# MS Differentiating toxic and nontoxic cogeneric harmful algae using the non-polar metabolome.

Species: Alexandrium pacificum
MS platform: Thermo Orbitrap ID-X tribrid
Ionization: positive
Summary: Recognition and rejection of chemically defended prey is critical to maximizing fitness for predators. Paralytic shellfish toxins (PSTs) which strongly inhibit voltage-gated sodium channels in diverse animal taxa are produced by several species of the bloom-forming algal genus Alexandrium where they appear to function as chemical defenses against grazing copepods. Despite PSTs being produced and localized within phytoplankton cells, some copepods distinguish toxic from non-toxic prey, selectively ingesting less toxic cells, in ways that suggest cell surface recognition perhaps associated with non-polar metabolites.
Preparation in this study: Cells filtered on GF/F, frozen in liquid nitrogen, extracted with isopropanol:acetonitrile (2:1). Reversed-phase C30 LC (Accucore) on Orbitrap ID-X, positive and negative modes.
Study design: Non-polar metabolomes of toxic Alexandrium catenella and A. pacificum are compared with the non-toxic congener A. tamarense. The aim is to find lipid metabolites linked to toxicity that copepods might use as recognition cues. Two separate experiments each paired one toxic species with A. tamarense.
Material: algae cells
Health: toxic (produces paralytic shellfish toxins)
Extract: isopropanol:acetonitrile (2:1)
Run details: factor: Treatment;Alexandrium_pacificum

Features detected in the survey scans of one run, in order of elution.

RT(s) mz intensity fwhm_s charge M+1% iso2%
194 894.585 3.1e6 3 1 54 15
195 770.557 9.4e5 9 1 66 -
196 788.604 1.5e6 3 1 39 -
196 784.557 9.1e5 4 1 38 -
196 729.599 1.6e6 3 1 41 -
196 810.529 1.0e6 3 1 45 -
196 479.446 7.2e5 8 1 38 -
197 674.520 1.3e6 3 1 52 -
197 712.515 9.2e5 4 1 48 -
197 466.518 8.0e5 6 - - -
197 297.279 7.8e5 4 - - -
197 858.540 7.1e5 4 - - -
197 368.389 4.3e6 4 1 29 -
197 716.546 1.4e6 6 1 51 -
197 613.466 7.7e5 4 - - -
198 1425.007 2.3e6 3 1 103 47
198 653.441 1.1e6 3 1 34 -
198 868.672 7.8e5 4 1 45 -
198 794.554 2.8e6 4 1 68 13
198 620.510 1.5e6 4 1 41 -
198 845.518 9.0e5 4 1 68 -
199 830.614 4.9e6 12 1 58 -
199 698.499 3.3e6 4 1 42 -
199 740.546 3.2e6 4 1 50 17
199 612.462 1.5e6 4 - - -
199 776.584 1.1e6 4 - - -
199 333.242 8.6e5 4 - - -
199 716.567 2.7e6 4 1 41 -
199 465.514 2.0e6 7 - - -
199 495.441 1.8e6 4 1 31 -
199 607.436 1.3e6 3 1 33 -
199 754.562 1.1e6 4 1 63 -
199 668.546 1.1e6 5 1 37 -
199 664.515 1.0e6 12 1 49 -
199 808.524 7.4e5 3 - - -
200 629.418 2.5e6 3 1 41 -
200 652.494 2.5e6 3 1 44 -
200 570.546 1.7e6 5 1 33 -
200 668.619 1.5e6 18 - - -
200 708.520 9.9e5 6 1 60 -
200 366.373 9.6e5 3 - - -
200 645.470 8.8e5 4 1 60 -
200 636.520 8.4e5 4 1 57 -
200 574.447 8.0e5 3 - - -
201 602.499 3.7e6 4 1 34 7
201 762.531 1.7e6 7 1 48 14
201 684.541 9.7e5 4 - - -
201 662.499 8.0e5 4 1 40 -
201 541.502 7.5e5 5 - - -
201 736.513 2.8e6 4 1 44 -
201 710.666 1.1e6 6 1 49 -
201 598.577 1.1e6 4 1 33 -
201 510.488 9.8e5 4 1 38 -
201 622.613 8.8e5 6 1 43 -
201 764.677 7.4e5 15 1 41 -
201 823.568 7.2e5 5 1 58 -
202 816.562 1.9e6 4 1 47 -
202 824.646 1.6e6 3 1 37 -
202 708.650 1.6e6 16 - - -
202 589.483 1.2e6 4 - - -
202 780.671 9.0e5 6 - - -
202 548.467 8.6e5 7 1 50 -
202 738.625 8.3e5 9 - - -
202 536.588 7.7e5 3 - - -
202 447.347 4.6e6 15 1 31 -
202 590.445 2.4e6 4 - - -
202 492.405 2.3e6 13 1 31 -
202 903.667 1.9e6 3 1 49 -
202 534.452 1.7e6 6 - - -
202 624.520 1.1e6 5 1 58 -
202 652.551 9.6e5 6 1 49 -
202 469.329 9.1e5 8 - - -
202 736.682 8.2e5 10 - - -
203 724.682 7.0e5 15 - - -
203 806.542 2.6e6 4 1 56 21
204 843.755 4.4e6 5 1 59 16
204 874.619 3.1e6 4 1 61 22
204 698.536 1.0e6 6 - - -
204 591.448 9.2e5 4 - - -
204 442.473 2.8e6 5 1 33 -
204 419.397 2.1e6 4 1 31 -
204 815.806 1.8e6 3 1 47 -
204 470.504 1.7e6 4 1 30 -
204 787.693 1.1e6 5 1 43 -
204 441.453 1.1e6 5 1 37 -
204 865.737 9.0e5 4 - - -
205 863.599 1.4e6 6 1 61 -
205 859.539 9.8e5 3 1 70 -
205 880.928 9.4e5 3 1 81 -
207 479.482 2.4e6 11 1 36 -
207 616.461 2.3e6 4 1 43 -
207 524.540 2.0e6 5 1 39 -
207 650.536 1.1e6 7 1 52 -
207 627.460 7.6e5 4 - - -
207 566.587 7.2e5 6 1 48 -
207 496.509 2.9e6 6 1 44 -
207 774.588 2.9e6 5 1 60 15
207 780.620 2.4e6 4 1 44 -
207 752.677 1.0e6 19 - - -
207 766.692 8.9e5 16 - - -
